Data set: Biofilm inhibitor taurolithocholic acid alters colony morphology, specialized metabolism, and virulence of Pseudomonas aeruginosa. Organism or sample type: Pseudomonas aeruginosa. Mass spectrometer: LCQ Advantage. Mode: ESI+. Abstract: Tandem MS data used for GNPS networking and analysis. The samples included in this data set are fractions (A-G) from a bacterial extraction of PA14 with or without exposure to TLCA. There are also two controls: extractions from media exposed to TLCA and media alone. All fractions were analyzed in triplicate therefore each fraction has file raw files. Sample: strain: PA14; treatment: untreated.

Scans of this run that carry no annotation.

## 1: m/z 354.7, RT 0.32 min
266.8 : 145, 269.0 : 37, 284.6 : 999, 316.1 : 29, 318.7 : 33, 338.8 : 97, 354.7 : 337

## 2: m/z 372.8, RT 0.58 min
147.4 : 64, 264.9 : 28, 284.5 : 23, 355.1 : 60, 355.7 : 945, 356.8 : 999

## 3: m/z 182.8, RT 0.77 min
98.6 : 44, 109.1 : 29, 110.6 : 30, 112.9 : 54, 122.8 : 27, 126.8 : 30, 136.3 : 71, 138.4 : 65, 154.7 : 999, 164.3 : 203, 182.6 : 278

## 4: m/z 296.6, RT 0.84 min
220.8 : 108, 277.6 : 141, 280.9 : 999, 282.5 : 99

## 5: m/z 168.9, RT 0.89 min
70.8 : 58, 92.4 : 67, 94.8 : 124, 98.9 : 103, 106.8 : 172, 107.5 : 37, 108.8 : 22, 110.3 : 170, 112.7 : 140, 123.6 : 54, 132.7 : 56, 137.1 : 27, 150.5 : 999, 168.5 : 152

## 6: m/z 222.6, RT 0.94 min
134.7 : 999, 147.0 : 246, 176.7 : 259, 180.6 : 217, 194.0 : 566, 205.1 : 280, 206.9 : 310, 208.9 : 197, 222.8 : 540

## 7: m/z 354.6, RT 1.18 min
266.9 : 389, 269.1 : 77, 284.6 : 999, 298.7 : 135, 302.1 : 47

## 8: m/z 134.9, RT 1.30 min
72.8 : 55, 78.4 : 146, 106.7 : 999, 108.0 : 35, 116.5 : 251, 135.2 : 90

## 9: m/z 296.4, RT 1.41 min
209.0 : 113, 212.4 : 263, 278.8 : 155, 281.0 : 999

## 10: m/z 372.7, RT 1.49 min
284.6 : 171, 285.8 : 114, 355.0 : 61, 355.7 : 999, 356.7 : 646

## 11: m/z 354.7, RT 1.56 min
178.8 : 78, 266.8 : 90, 268.7 : 184, 284.5 : 999, 339.1 : 30, 354.9 : 108

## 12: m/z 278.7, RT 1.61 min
148.8 : 802, 199.3 : 30, 200.2 : 27, 203.7 : 107, 204.6 : 999, 222.6 : 67

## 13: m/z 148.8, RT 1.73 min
68.4 : 85, 73.8 : 100, 114.7 : 149, 120.8 : 580, 130.8 : 36, 148.8 : 999

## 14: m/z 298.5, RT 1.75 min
96.5 : 593, 178.1 : 278, 230.9 : 289, 280.0 : 82, 283.0 : 342, 298.7 : 999

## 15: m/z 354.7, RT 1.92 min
266.7 : 242, 269.0 : 109, 284.1 : 140, 284.7 : 999, 299.6 : 39, 354.7 : 35

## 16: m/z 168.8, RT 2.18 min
94.9 : 209, 108.5 : 118, 125.0 : 239, 131.8 : 45, 132.7 : 34, 150.6 : 999

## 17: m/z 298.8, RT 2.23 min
184.8 : 500, 261.1 : 999, 280.9 : 294, 282.7 : 419

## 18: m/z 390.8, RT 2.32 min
112.7 : 23, 148.9 : 999, 166.7 : 505, 260.3 : 151, 278.1 : 78, 278.7 : 593

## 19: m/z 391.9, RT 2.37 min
112.4 : 31, 148.9 : 999, 150.0 : 71, 166.7 : 486, 167.7 : 41, 258.4 : 26, 259.5 : 33, 260.4 : 263, 277.8 : 45, 278.7 : 972, 279.7 : 59, 345.9 : 26

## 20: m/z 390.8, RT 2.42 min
112.8 : 79, 148.9 : 999, 166.6 : 486, 238.6 : 47, 257.1 : 109, 259.1 : 70, 260.3 : 254, 277.4 : 64, 278.0 : 115, 278.6 : 683, 354.9 : 25, 375.5 : 75

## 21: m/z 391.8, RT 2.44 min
112.6 : 28, 148.9 : 999, 150.0 : 64, 162.8 : 30, 166.7 : 219, 167.6 : 25, 258.9 : 77, 260.5 : 179, 261.5 : 25, 278.6 : 575, 326.7 : 31, 346.4 : 27, 372.3 : 22, 376.3 : 62

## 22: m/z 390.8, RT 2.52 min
112.7 : 144, 148.9 : 999, 166.6 : 708, 260.3 : 174, 278.6 : 448, 355.8 : 20, 372.2 : 37, 383.6 : 71

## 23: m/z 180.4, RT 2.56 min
99.1 : 69, 104.6 : 61, 105.9 : 89, 120.7 : 428, 122.8 : 177, 136.7 : 92, 147.7 : 673, 148.6 : 225, 149.6 : 208, 162.6 : 999, 165.6 : 204, 180.8 : 255

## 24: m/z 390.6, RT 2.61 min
112.6 : 71, 121.0 : 43, 148.8 : 999, 149.5 : 117, 166.7 : 550, 260.3 : 192, 278.6 : 447, 293.7 : 65, 327.5 : 71, 344.4 : 221, 350.5 : 133, 354.4 : 22, 359.1 : 81, 360.0 : 50, 361.7 : 203, 362.5 : 42, 376.4 : 70

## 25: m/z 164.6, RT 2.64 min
90.0 : 72, 94.9 : 62, 102.2 : 108, 104.7 : 253, 105.5 : 231, 106.9 : 94, 117.7 : 422, 118.9 : 26, 119.6 : 142, 120.6 : 284, 131.4 : 324, 132.7 : 999, 133.6 : 678, 135.5 : 97, 138.7 : 110, 145.8 : 263, 149.6 : 737, 150.5 : 759, 162.6 : 142, 164.9 : 145

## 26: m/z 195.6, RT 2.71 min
90.8 : 28, 134.9 : 80, 148.7 : 24, 154.5 : 29, 162.6 : 432, 163.5 : 999, 166.8 : 79, 167.7 : 52, 170.8 : 25, 180.5 : 101, 181.4 : 454, 183.2 : 34

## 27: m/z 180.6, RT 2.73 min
82.4 : 94, 94.9 : 129, 106.7 : 86, 122.9 : 216, 133.0 : 63, 134.7 : 117, 135.6 : 156, 136.7 : 71, 148.7 : 260, 149.4 : 117, 151.0 : 44, 151.8 : 281, 152.6 : 76, 162.7 : 999, 165.8 : 143, 168.7 : 139, 180.8 : 222

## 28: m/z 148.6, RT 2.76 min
72.8 : 130, 84.5 : 81, 108.5 : 65, 116.6 : 939, 120.7 : 168, 122.5 : 43, 128.4 : 108, 131.1 : 78, 133.8 : 145, 134.6 : 714, 138.4 : 105, 145.8 : 79, 148.8 : 999

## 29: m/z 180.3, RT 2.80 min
104.5 : 235, 105.7 : 189, 121.0 : 42, 135.4 : 25, 148.0 : 78, 148.9 : 331, 149.6 : 302, 151.5 : 75, 162.7 : 999, 165.6 : 68, 166.4 : 206, 178.5 : 51, 180.6 : 369

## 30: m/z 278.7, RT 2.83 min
112.4 : 24, 148.8 : 571, 149.4 : 55, 166.6 : 23, 192.5 : 39, 204.5 : 999, 217.0 : 54, 222.8 : 54, 243.1 : 35, 246.6 : 31, 252.1 : 42, 260.4 : 32, 263.1 : 117

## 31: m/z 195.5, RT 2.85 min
132.7 : 72, 134.8 : 127, 136.7 : 32, 148.6 : 158, 150.6 : 78, 158.5 : 46, 162.7 : 999, 163.6 : 707, 167.3 : 154, 176.8 : 440, 179.7 : 66, 180.6 : 578, 181.2 : 403, 188.6 : 163, 192.7 : 65

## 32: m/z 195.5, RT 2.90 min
80.7 : 39, 88.6 : 189, 112.9 : 21, 118.9 : 77, 133.0 : 41, 148.7 : 105, 158.9 : 22, 160.9 : 23, 161.7 : 43, 162.7 : 895, 163.6 : 999, 165.7 : 130, 176.8 : 462, 179.3 : 115, 180.5 : 258, 181.5 : 242, 186.6 : 41

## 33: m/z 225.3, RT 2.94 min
122.7 : 142, 150.4 : 78, 162.7 : 138, 164.4 : 87, 166.8 : 369, 167.6 : 176, 176.8 : 55, 178.7 : 999, 180.5 : 52, 188.7 : 114, 192.7 : 43, 196.6 : 267, 206.9 : 679, 209.9 : 228, 212.0 : 46, 224.9 : 872

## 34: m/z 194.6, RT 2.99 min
99.0 : 26, 152.6 : 20, 158.3 : 23, 161.0 : 34, 161.6 : 745, 162.5 : 93, 163.4 : 39, 166.5 : 32, 175.2 : 27, 176.8 : 134, 178.5 : 41, 179.5 : 999, 180.7 : 45, 186.5 : 63, 192.6 : 45

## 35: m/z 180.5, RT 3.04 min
70.5 : 93, 96.5 : 63, 104.6 : 312, 106.1 : 35, 110.4 : 190, 122.8 : 308, 134.8 : 330, 136.6 : 121, 148.6 : 136, 149.4 : 585, 156.7 : 210, 162.7 : 999, 166.2 : 260, 168.6 : 197, 180.8 : 395

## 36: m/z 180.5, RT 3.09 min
87.6 : 30, 104.9 : 75, 106.9 : 54, 121.0 : 142, 122.4 : 50, 124.6 : 23, 140.5 : 78, 148.6 : 249, 149.6 : 65, 150.3 : 115, 158.6 : 49, 162.7 : 999, 163.7 : 46, 164.8 : 64, 166.2 : 219, 180.2 : 29, 180.9 : 123

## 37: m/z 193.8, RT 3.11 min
72.8 : 62, 87.8 : 48, 122.0 : 35, 134.9 : 29, 147.9 : 75, 149.5 : 125, 160.9 : 200, 161.6 : 856, 174.1 : 100, 175.5 : 124, 176.8 : 37, 178.9 : 93, 179.5 : 999, 181.4 : 39, 193.7 : 182

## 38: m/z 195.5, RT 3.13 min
106.3 : 59, 132.5 : 100, 138.6 : 359, 149.0 : 57, 162.6 : 839, 163.6 : 999, 166.5 : 21, 176.9 : 128, 177.9 : 135, 178.7 : 153, 179.9 : 197, 180.6 : 237, 181.3 : 688, 183.8 : 76, 195.8 : 69

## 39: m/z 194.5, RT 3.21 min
87.8 : 52, 148.8 : 24, 161.6 : 999, 163.6 : 28, 176.1 : 21, 176.8 : 63, 178.9 : 82, 179.5 : 679, 194.8 : 39

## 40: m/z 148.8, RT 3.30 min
72.6 : 73, 78.8 : 42, 106.9 : 106, 116.6 : 999, 120.8 : 199, 129.8 : 170, 130.8 : 29, 134.6 : 500, 138.5 : 68, 148.9 : 707
